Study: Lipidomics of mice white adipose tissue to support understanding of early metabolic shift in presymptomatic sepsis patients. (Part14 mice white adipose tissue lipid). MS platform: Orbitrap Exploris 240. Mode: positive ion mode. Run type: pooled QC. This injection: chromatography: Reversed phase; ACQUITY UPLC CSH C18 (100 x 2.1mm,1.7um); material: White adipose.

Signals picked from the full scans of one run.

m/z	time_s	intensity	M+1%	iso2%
671.135	185	6.6e6	53	43
778.212	185	2.3e6	68	60
744.224	185	1.2e6	74	44
834.275	185	1.1e6	65	53
716.192	185	9.3e5	-	-
686.256	185	8.5e5	-	-
653.124	186	1.8e6	61	44
582.208	186	1.4e6	58	-
820.222	186	1.3e6	-	-
559.131	186	8.9e5	-	-
224.128	186	7.0e5	-	-
487.376	187	1.0e6	-	-
447.383	187	8.5e5	-	-
770.668	187	7.3e5	-	-
560.370	187	6.7e5	-	-
994.490	187	6.4e5	72	-
729.122	187	1.4e6	71	61
736.597	189	5.4e6	83	-
739.606	189	5.2e6	40	-
741.641	189	2.9e6	-	-
770.535	189	2.8e6	57	16
818.566	189	2.8e6	47	-
359.316	189	2.7e6	30	-
769.575	189	2.6e6	37	11
341.305	189	2.6e6	25	-
741.093	189	2.4e6	-	-
1121.865	189	1.9e6	71	-
397.271	189	1.6e6	22	-
741.583	189	1.2e6	54	19
1037.826	189	1.0e6	74	-
785.599	189	1.0e6	62	-
371.240	189	8.3e5	23	-
760.647	189	7.0e5	-	-
443.268	189	5.5e6	23	5
763.566	189	5.3e6	50	16
840.158	189	3.2e6	71	61
791.548	189	3.0e6	50	47
427.290	189	9.1e5	29	-
853.538	189	6.6e5	63	-
746.595	190	5.6e6	-	-
694.483	190	9.9e5	49	-
464.162	190	7.3e5	36	-
373.081	191	2.0e6	28	18
357.049	191	2.0e6	27	15
448.099	191	1.5e6	-	-
695.096	191	1.4e6	56	42
762.569	191	1.1e6	-	-
229.180	191	1.0e6	-	-
477.355	191	1.0e6	-	-
655.100	191	9.2e5	63	-
511.255	191	8.6e5	-	-
706.170	191	1.6e6	67	-
433.066	191	7.7e5	-	-
900.124	191	6.6e5	-	-
396.232	191	6.6e5	-	-
597.115	192	5.1e6	51	53
431.068	192	3.0e6	-	-
581.106	192	1.4e6	47	-
718.172	192	1.3e6	63	-
533.381	192	6.7e5	-	-
657.227	193	5.2e6	54	19
642.175	193	4.7e6	48	39
579.106	193	2.9e6	-	-
580.105	193	2.1e6	-	-
656.191	193	1.1e6	-	-
657.192	193	8.7e5	-	-
564.251	193	4.0e6	47	26
462.147	193	1.5e6	-	-
536.220	193	7.7e5	-	-
359.028	194	5.9e6	17	11
686.235	194	3.0e6	62	-
543.133	194	1.5e6	-	-
203.081	194	1.5e6	-	-
281.053	194	1.4e6	-	-
341.018	194	1.3e6	-	-
227.451	194	6.6e5	-	-
658.203	194	7.0e6	61	47
635.130	194	5.0e6	62	40
651.102	194	3.4e6	51	40
203.086	194	2.7e6	-	-
227.449	194	7.0e5	-	-
207.034	194	6.4e5	-	-
595.134	195	7.7e6	57	37
523.097	195	6.2e6	46	27
391.284	195	4.7e6	27	-
672.218	195	2.9e6	55	49
464.374	195	2.2e6	-	-
475.003	195	1.3e6	-	-
621.102	195	1.3e6	-	-
563.074	195	1.3e6	46	-
415.037	196	8.1e6	38	22
537.149	196	7.5e6	-	-
539.146	196	2.4e6	-	-
536.165	196	1.5e6	-	-
689.236	196	7.8e5	-	-
559.132	196	3.2e6	36	38
596.223	196	2.9e6	49	44
575.105	196	2.3e6	49	43
580.193	196	1.3e6	-	-
835.274	196	1.2e6	70	34
581.193	196	8.8e5	-	-
563.165	196	6.6e5	56	-
582.208	197	6.9e6	57	34
431.068	197	4.6e6	42	27
299.062	197	3.2e6	-	-
505.086	197	2.4e6	43	-
642.210	197	1.5e6	53	36
806.243	197	1.2e6	73	83
834.276	197	1.2e6	-	-
552.161	197	1.1e6	-	-
489.055	197	9.2e5	-	-
764.159	198	3.6e6	62	59
684.258	198	2.6e6	57	42
672.245	198	1.4e6	-	-
241.074	198	1.2e6	-	-
379.321	198	9.2e5	-	-
729.122	198	8.0e5	64	85
793.192	198	6.8e5	-	-
688.162	198	5.4e6	63	48
649.124	198	2.1e6	55	50
671.135	198	1.2e6	-	-
653.126	198	1.1e6	-	-
672.136	198	8.6e5	-	-
673.135	198	6.4e5	-	-
633.149	199	2.3e6	64	39
393.298	200	4.1e6	26	-
416.374	200	3.8e6	24	-
259.190	200	3.0e6	15	-
444.405	200	2.9e6	30	-
868.188	200	1.9e6	82	70
409.272	200	9.3e5	38	-
430.389	200	9.1e5	32	-
241.180	200	7.6e5	-	-
840.157	200	5.6e6	79	65
896.220	200	3.0e6	76	64
595.157	201	4.9e6	41	16
690.140	201	4.4e6	65	51
381.336	201	1.1e6	27	-
398.363	201	8.5e5	-	-
211.206	201	7.5e5	14	-
588.447	202	8.1e5	42	-
654.126	202	6.2e5	-	-
778.212	204	7.7e6	72	60
524.129	204	2.4e6	55	33
613.145	204	2.0e6	-	-
582.172	204	6.9e5	43	26
452.446	204	1.4e6	28	-
806.244	204	7.8e5	76	57
506.209	206	1.8e6	41	25
221.084	206	1.7e6	-	-
499.107	206	1.5e6	32	28
375.095	206	1.0e6	-	-
670.242	206	5.1e6	69	-
461.151	206	4.5e6	38	27
298.082	206	3.3e6	-	-
281.051	206	2.8e6	22	16
649.124	206	2.7e6	51	-
299.078	206	2.3e6	12	-
239.095	206	2.3e6	-	-
482.173	206	2.2e6	23	-
429.089	207	7.3e6	36	26
723.588	207	6.9e6	55	14
362.298	207	5.7e6	50	-
503.107	207	4.4e6	38	24
684.257	207	4.1e6	71	-
447.099	207	3.0e6	-	-
415.037	207	1.9e6	31	25
523.096	208	6.6e6	43	32
202.078	208	6.2e6	9	-
563.074	208	3.6e6	45	37
579.105	208	3.0e6	58	36
640.231	208	2.1e6	-	-
475.004	208	2.0e6	46	34
203.086	208	1.7e6	-	-
641.232	208	1.4e6	53	-
655.194	208	9.3e5	-	-
697.098	208	9.1e5	69	72
507.065	208	6.5e5	-	-
651.102	208	8.7e6	60	49
672.218	208	7.7e6	62	46
686.233	208	4.6e6	67	45
656.191	208	2.5e6	61	-
644.189	208	9.9e5	-	-
566.176	208	8.9e5	-	-
645.190	208	7.3e5	54	-
688.162	209	2.8e6	57	37
674.287	209	8.9e5	-	-
207.174	209	1.1e6	15	-
671.135	210	1.9e6	59	45
653.128	211	1.4e6	68	51
782.208	211	8.5e5	-	-
512.467	211	8.2e5	39	-
716.193	211	7.7e5	-	-
746.203	211	3.0e6	76	44
718.171	211	2.6e6	62	48
695.096	211	1.6e6	69	-
732.186	211	1.4e6	66	48
711.068	211	8.2e5	55	-
834.274	211	7.2e5	70	57
840.159	212	1.3e6	74	64
